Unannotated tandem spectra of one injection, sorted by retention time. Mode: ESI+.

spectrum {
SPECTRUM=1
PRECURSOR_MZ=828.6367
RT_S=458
Peak m/z	I
184.072	21
300.293	3
318.304	4
630.623	7
648.629	40
666.631	100
768.509	8
768.534	7
770.601	4
795.667	3
810.647	4
810.680	8
813.682	17
}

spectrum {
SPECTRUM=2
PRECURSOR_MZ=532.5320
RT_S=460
Peak m/z	I
89.062	7
115.025	4
133.086	7
143.016	24
151.095	38
319.283	3
329.218	49
333.300	5
515.343	4
515.415	72
532.527	100
}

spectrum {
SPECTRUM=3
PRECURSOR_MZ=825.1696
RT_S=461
Peak m/z	I
184.073	45
185.076	5
612.616	5
652.595	18
653.595	4
776.584	26
777.587	21
795.630	5
809.652	4
813.680	100
814.683	85
819.645	8
825.166	70
}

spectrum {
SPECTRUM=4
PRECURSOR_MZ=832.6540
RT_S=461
Peak m/z	I
184.072	4
385.271	1
386.279	1
517.859	1
612.597	5
630.594	1
630.622	3
647.599	1
649.497	1
652.619	2
670.627	1
691.593	1
762.528	1
773.513	2
774.634	21
803.118	5
832.653	100
}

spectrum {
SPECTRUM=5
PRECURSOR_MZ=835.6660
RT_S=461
Peak m/z	I
652.596	13
776.587	23
835.660	100
}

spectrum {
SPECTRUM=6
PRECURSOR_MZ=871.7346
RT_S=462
Peak m/z	I
184.073	17
813.679	100
871.729	17
}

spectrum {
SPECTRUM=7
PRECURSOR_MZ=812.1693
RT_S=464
Peak m/z	I
184.074	83
185.076	5
626.585	10
627.588	11
628.592	10
652.602	11
653.607	8
750.576	22
751.579	14
752.580	18
776.590	19
777.601	19
782.628	5
787.668	66
788.671	66
809.649	100
810.652	95
812.161	97
}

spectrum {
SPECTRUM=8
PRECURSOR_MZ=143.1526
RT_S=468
Peak m/z	I
59.064	10
60.047	1
84.083	8
101.109	14
102.091	4
143.155	100
}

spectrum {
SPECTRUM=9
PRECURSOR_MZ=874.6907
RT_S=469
Peak m/z	I
184.073	100
526.334	4
815.580	6
816.646	92
}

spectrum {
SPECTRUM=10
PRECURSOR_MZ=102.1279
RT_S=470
Peak m/z	I
58.069	16
60.048	67
60.084	19
72.083	2
74.099	11
102.130	100
}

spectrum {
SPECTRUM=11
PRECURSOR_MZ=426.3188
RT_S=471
Peak m/z	I
83.090	1
86.096	2
100.113	12
118.921	3
136.929	3
162.948	13
180.963	1
184.075	3
222.022	3
262.254	10
376.403	2
396.793	2
406.335	2
408.298	1
411.312	1
411.336	1
417.313	24
426.318	100
}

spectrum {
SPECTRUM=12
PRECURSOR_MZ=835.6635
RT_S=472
Peak m/z	I
652.598	11
776.589	21
835.661	100
}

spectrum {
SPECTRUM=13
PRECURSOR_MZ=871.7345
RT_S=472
Peak m/z	I
184.073	18
813.680	100
871.729	20
}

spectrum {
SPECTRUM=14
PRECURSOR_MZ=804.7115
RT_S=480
Peak m/z	I
184.073	100
185.076	43
186.078	26
621.479	3
745.471	5
786.681	5
}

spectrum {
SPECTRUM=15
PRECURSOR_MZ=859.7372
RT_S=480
Peak m/z	I
184.073	20
801.682	100
823.667	3
859.731	33
}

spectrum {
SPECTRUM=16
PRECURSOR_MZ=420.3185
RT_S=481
Peak m/z	I
162.948	15
184.074	3
222.020	8
264.277	4
281.017	7
288.199	3
297.031	3
313.011	13
322.997	3
325.027	2
325.042	18
337.209	6
367.335	2
385.119	4
385.342	2
403.140	7
411.314	22
420.319	100
}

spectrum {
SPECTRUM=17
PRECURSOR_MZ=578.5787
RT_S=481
Peak m/z	I
95.087	1
266.284	33
284.294	5
312.326	10
560.576	28
561.460	1
576.676	2
576.744	2
578.584	100
}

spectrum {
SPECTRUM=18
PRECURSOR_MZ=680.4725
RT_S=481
Peak m/z	I
59.063	14
383.135	6
495.262	18
551.326	29
607.383	34
663.452	100
680.474	12
}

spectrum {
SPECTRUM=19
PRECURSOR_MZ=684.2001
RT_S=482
Peak m/z	I
147.065	2
207.033	2
221.083	6
267.002	2
281.052	3
295.102	2
341.018	19
355.069	10
400.980	1
415.034	1
429.088	31
489.058	1
684.201	100
}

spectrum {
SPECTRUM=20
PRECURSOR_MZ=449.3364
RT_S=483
Peak m/z	I
59.064	77
306.164	3
350.342	6
419.310	11
449.337	100
}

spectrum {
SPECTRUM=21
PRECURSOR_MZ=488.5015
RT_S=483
Peak m/z	I
88.115	4
88.125	1
89.060	15
107.069	42
165.095	2
235.110	2
289.267	6
289.286	12
303.277	2
359.215	12
428.327	10
428.364	1
430.374	7
471.323	5
471.346	8
471.469	12
471.492	5
488.499	100
}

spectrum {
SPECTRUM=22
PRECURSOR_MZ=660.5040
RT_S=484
Peak m/z	I
100.114	1
339.268	1
339.285	1
642.631	5
643.542	1
660.503	100
}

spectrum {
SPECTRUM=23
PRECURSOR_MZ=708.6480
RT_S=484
Peak m/z	I
88.077	79
88.114	87
100.113	58
262.250	26
263.254	16
264.267	10
278.285	13
551.325	11
591.590	66
593.510	11
593.580	14
603.585	100
607.393	25
609.592	17
621.601	36
663.451	43
667.222	10
673.568	12
}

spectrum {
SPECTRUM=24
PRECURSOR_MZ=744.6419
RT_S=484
Peak m/z	I
100.113	17
184.074	81
185.073	6
279.160	4
428.319	13
430.336	38
603.535	67
629.566	7
643.519	17
645.589	6
709.498	4
709.603	14
727.604	11
727.624	15
744.646	100
}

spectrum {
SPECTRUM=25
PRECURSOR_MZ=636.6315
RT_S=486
Peak m/z	I
250.250	6
264.266	35
282.281	12
299.300	4
337.266	4
337.293	4
339.287	6
537.533	15
600.610	11
601.525	8
618.618	100
619.524	9
636.633	63
}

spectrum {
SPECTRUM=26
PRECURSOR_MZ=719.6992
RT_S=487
Peak m/z	I
184.070	4
236.238	4
250.254	4
262.252	20
280.259	5
319.194	3
584.576	9
602.583	100
620.596	31
628.609	5
659.500	5
719.701	29
}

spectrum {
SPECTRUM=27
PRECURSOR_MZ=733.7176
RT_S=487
Peak m/z	I
88.114	19
184.073	16
262.249	9
264.270	8
313.275	11
341.308	7
421.335	11
598.601	6
610.587	13
616.602	54
628.597	55
628.630	7
634.607	12
634.630	11
646.599	19
673.470	4
716.694	5
733.714	100
}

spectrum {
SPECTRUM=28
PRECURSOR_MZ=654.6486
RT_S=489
Peak m/z	I
59.063	30
88.078	20
88.110	6
88.120	6
100.112	18
184.070	18
340.294	7
429.384	4
525.180	14
591.575	12
591.592	15
636.620	21
637.298	100
}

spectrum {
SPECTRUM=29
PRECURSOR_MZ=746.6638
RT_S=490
Peak m/z	I
100.114	23
184.073	66
185.075	5
262.256	17
263.255	6
280.264	4
282.279	13
605.544	7
605.567	4
610.577	4
611.606	14
628.594	24
628.624	4
629.603	100
646.613	4
647.614	37
746.664	75
}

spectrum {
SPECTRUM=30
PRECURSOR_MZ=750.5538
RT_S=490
Peak m/z	I
88.078	1
88.114	4
184.076	5
347.182	1
359.269	1
361.274	2
364.262	1
390.278	3
607.409	1
663.459	4
750.549	100
}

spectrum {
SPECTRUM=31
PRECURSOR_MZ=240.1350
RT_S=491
Peak m/z	I
85.042	35
127.087	92
139.049	9
149.027	24
164.077	9
198.122	14
223.109	7
240.135	100
}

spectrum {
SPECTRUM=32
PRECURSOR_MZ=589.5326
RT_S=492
Peak m/z	I
59.062	20
161.132	9
369.352	39
370.357	100
569.432	9
}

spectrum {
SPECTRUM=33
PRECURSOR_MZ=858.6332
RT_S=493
Peak m/z	I
184.073	24
385.272	30
474.366	18
508.266	3
717.617	8
759.570	3
763.495	7
775.538	4
793.566	8
798.561	10
800.644	17
815.619	4
815.718	2
817.734	2
821.698	2
837.681	7
838.698	5
858.630	100
}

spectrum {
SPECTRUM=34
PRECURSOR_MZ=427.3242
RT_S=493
Peak m/z	I
79.055	1
81.072	1
100.113	3
136.929	1
162.946	16
184.074	3
185.123	2
222.017	5
264.271	15
289.940	1
397.783	4
418.321	29
427.328	100
}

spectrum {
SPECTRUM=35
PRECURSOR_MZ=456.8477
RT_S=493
Peak m/z	I
162.945	9
184.075	5
222.020	4
264.265	10
418.305	21
418.328	20
426.831	4
427.303	4
427.328	100
427.818	4
427.831	15
456.845	21
}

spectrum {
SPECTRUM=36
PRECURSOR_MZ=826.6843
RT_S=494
Peak m/z	I
184.073	32
654.614	12
778.602	29
815.698	100
}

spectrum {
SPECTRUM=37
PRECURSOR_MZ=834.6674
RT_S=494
Peak m/z	I
184.073	2
361.273	10
392.388	1
474.369	11
484.282	1
518.858	1
614.613	1
632.635	2
693.615	8
775.531	1
776.647	1
794.583	1
805.137	4
816.619	1
831.995	1
834.660	100
}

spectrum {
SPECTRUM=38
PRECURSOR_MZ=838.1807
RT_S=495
Peak m/z	I
654.612	67
655.615	10
778.607	100
779.611	30
838.180	25
}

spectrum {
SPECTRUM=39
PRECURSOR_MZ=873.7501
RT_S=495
Peak m/z	I
184.073	16
815.699	100
873.751	18
}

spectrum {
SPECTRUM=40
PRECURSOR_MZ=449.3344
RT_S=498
Peak m/z	I
59.063	65
84.082	2
348.199	4
350.329	10
350.344	2
366.211	3
405.040	6
410.326	6
419.329	12
428.825	3
449.336	100
}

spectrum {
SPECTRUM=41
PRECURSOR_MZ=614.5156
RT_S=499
Peak m/z	I
100.113	4
313.273	48
327.289	20
341.304	51
579.534	100
597.545	7
}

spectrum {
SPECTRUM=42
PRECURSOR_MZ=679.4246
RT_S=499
Peak m/z	I
184.073	3
262.256	10
455.178	27
511.245	90
567.301	36
616.598	7
616.625	3
619.153	5
619.191	15
623.364	50
661.619	7
679.424	100
}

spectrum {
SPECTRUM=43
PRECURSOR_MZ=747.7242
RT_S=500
Peak m/z	I
264.267	16
612.609	11
630.618	100
648.628	59
747.733	35
}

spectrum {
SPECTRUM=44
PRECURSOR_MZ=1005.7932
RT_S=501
Peak m/z	I
279.274	3
280.261	20
282.277	63
308.294	49
310.313	5
330.279	5
583.508	23
609.525	47
611.538	12
720.505	7
722.522	7
748.533	10
878.698	5
904.703	18
906.714	3
918.700	7
988.768	100
1005.791	49
}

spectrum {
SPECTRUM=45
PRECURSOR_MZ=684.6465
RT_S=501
Peak m/z	I
88.077	2
88.113	1
264.263	1
280.261	3
281.247	1
282.279	2
298.279	1
334.290	2
368.389	2
422.393	1
630.610	4
648.626	11
666.636	29
684.645	100
}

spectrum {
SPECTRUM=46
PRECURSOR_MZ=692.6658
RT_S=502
Peak m/z	I
59.063	6
100.114	1
263.234	1
280.262	3
308.288	2
310.310	2
369.332	1
369.351	3
412.419	1
454.420	3
577.521	3
593.589	5
593.617	2
657.570	3
657.584	2
674.642	7
675.580	3
692.660	100
}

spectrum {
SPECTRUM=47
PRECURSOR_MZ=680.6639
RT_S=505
Peak m/z	I
59.064	15
264.268	1
381.301	10
383.315	3
409.327	2
435.347	2
463.378	1
495.267	1
547.474	2
551.320	2
575.503	2
581.603	4
603.528	3
604.601	4
607.393	2
622.606	1
663.450	9
680.663	100
}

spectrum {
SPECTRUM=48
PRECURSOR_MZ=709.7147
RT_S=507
Peak m/z	I
88.113	26
236.236	9
254.247	2
264.267	5
586.590	6
604.599	58
610.607	4
622.611	18
709.713	100
}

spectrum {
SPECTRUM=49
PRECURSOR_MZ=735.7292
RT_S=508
Peak m/z	I
88.114	18
184.072	2
264.270	8
282.285	2
612.606	4
618.612	7
630.616	40
636.626	20
648.627	18
735.725	100
}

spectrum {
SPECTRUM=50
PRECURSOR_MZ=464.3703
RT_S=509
Peak m/z	I
74.098	87
100.111	11
222.023	5
223.059	5
343.002	9
343.015	36
343.041	3
425.326	19
431.082	44
434.334	71
434.827	10
434.840	7
447.111	26
447.128	10
464.368	100
}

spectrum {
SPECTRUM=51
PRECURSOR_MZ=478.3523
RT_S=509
Peak m/z	I
88.078	19
88.114	100
478.347	16
}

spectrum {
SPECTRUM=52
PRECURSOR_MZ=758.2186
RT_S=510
Peak m/z	I
147.065	2
184.073	1
207.030	2
221.083	4
266.998	1
281.050	17
295.100	1
326.963	2
341.015	9
355.068	6
415.036	6
429.089	10
503.105	13
741.187	1
758.218	100
}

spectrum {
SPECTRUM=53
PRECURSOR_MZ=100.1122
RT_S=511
Peak m/z	I
53.042	5
55.059	100
83.088	67
100.115	57
}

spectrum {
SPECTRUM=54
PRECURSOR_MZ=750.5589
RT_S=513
Peak m/z	I
88.113	8
100.112	3
262.251	1
284.293	1
310.310	4
609.530	2
615.623	2
630.611	3
631.616	1
632.629	8
633.635	22
644.630	2
645.627	2
645.645	3
650.637	6
651.648	28
663.465	2
750.555	100
}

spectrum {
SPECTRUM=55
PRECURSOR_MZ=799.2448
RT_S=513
Peak m/z	I
59.062	11
184.073	12
337.267	1
462.360	4
462.373	5
670.623	5
684.620	4
699.649	5
738.458	5
769.117	1
799.245	100
}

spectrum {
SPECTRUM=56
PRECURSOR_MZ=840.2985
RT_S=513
Peak m/z	I
55.065	3
100.114	60
184.078	9
656.617	5
780.520	36
780.617	15
781.613	20
782.578	29
828.698	21
840.302	100
}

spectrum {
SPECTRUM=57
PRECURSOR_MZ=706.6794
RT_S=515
Peak m/z	I
59.064	10
184.076	2
333.278	6
339.290	5
385.343	5
407.315	5
409.336	5
411.346	4
433.329	4
435.347	2
573.481	3
601.510	2
606.618	2
607.623	11
630.614	3
671.562	5
689.567	8
706.679	100
}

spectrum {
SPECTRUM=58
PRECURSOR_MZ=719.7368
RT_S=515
Peak m/z	I
88.113	27
184.075	6
266.286	3
283.278	9
334.226	2
339.291	4
369.346	3
575.437	3
600.596	3
614.634	5
618.597	2
618.614	8
620.624	10
632.633	55
661.540	2
674.671	3
702.549	6
719.733	100
}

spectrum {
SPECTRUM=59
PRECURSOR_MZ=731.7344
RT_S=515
Peak m/z	I
184.072	8
266.285	8
284.300	3
614.620	13
630.611	3
632.628	100
646.611	5
731.738	24
}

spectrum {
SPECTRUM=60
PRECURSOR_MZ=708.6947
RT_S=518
Peak m/z	I
59.064	7
88.112	2
101.116	2
385.340	2
386.350	7
387.339	1
387.357	2
410.377	3
463.385	2
593.501	2
609.582	3
631.544	5
645.636	17
650.630	2
663.457	10
691.593	4
706.411	3
708.691	100
}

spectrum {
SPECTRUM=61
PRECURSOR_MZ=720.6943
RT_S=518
Peak m/z	I
59.064	6
100.113	1
135.120	1
184.073	3
335.221	2
369.354	5
579.532	22
605.545	3
618.626	1
619.618	7
619.645	2
621.617	2
644.633	3
660.635	1
662.665	1
703.509	1
703.580	1
720.694	100
}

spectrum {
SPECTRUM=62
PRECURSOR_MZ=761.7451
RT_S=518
Peak m/z	I
184.073	22
185.074	4
264.270	11
278.286	3
626.624	8
644.631	100
662.642	23
761.748	17
}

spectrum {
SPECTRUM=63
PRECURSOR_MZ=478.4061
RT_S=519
Peak m/z	I
88.077	11
88.114	100
}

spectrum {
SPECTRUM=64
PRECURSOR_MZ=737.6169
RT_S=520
Peak m/z	I
59.064	5
102.129	1
250.251	1
251.257	1
264.271	2
265.272	3
579.536	6
602.616	2
618.618	3
619.622	8
620.621	23
632.619	1
637.630	3
638.634	8
650.643	5
684.574	3
702.580	3
737.617	100
}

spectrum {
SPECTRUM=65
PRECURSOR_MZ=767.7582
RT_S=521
Peak m/z	I
88.078	10
88.114	53
89.116	9
132.138	24
184.077	9
308.302	5
309.295	8
361.273	4
362.277	7
577.520	6
578.524	5
626.515	12
632.618	10
650.642	26
668.653	100
707.536	4
709.360	7
767.768	16
}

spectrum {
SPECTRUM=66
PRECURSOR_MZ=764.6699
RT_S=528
Peak m/z	I
83.088	1
88.114	1
100.114	15
102.128	1
184.074	1
579.534	13
647.653	1
659.640	1
665.663	2
762.229	1
764.673	100
}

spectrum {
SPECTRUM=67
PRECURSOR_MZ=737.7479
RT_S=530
Peak m/z	I
88.114	38
264.269	20
282.279	3
614.621	8
632.632	86
638.641	4
650.643	31
737.746	100
}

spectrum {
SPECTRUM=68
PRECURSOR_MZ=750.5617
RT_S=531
Peak m/z	I
264.269	17
265.272	10
615.623	9
632.631	22
633.635	100
650.642	7
651.644	33
750.553	11
}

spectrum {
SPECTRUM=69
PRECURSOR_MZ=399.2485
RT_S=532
Peak m/z	I
57.069	11
88.109	25
101.094	11
102.129	16
145.100	13
199.072	35
199.081	10
234.903	11
256.967	50
299.160	49
319.188	6
320.195	19
338.969	100
381.318	28
}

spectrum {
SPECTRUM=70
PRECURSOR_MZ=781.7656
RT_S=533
Peak m/z	I
132.139	100
184.073	10
223.043	5
476.332	5
576.508	12
597.490	4
598.485	15
664.654	6
664.673	4
682.667	21
699.652	5
721.497	7
722.480	32
722.548	6
746.628	36
764.531	6
764.624	7
781.775	92
}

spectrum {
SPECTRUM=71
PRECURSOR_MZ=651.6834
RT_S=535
Peak m/z	I
264.269	22
265.272	18
282.280	3
615.624	11
633.636	100
}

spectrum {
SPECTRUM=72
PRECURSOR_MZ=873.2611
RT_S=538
Peak m/z	I
59.064	4
184.073	8
599.503	1
785.580	4
786.601	20
795.063	1
814.568	1
815.640	1
823.633	1
856.720	3
873.257	100
}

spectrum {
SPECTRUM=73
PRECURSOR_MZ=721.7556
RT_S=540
Peak m/z	I
59.064	12
88.113	15
266.283	4
282.319	7
370.356	5
451.221	7
580.531	9
604.639	17
622.649	100
634.645	30
635.641	3
648.665	3
658.637	4
721.752	73
}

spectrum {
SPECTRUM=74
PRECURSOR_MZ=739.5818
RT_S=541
Peak m/z	I
88.113	6
266.279	1
284.299	3
368.388	1
433.284	1
483.346	2
634.651	14
652.655	26
704.582	1
739.579	100
}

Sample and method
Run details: method: reversed-phase LC-MS, positive mode, QTOF; run type: pooled QC
Title: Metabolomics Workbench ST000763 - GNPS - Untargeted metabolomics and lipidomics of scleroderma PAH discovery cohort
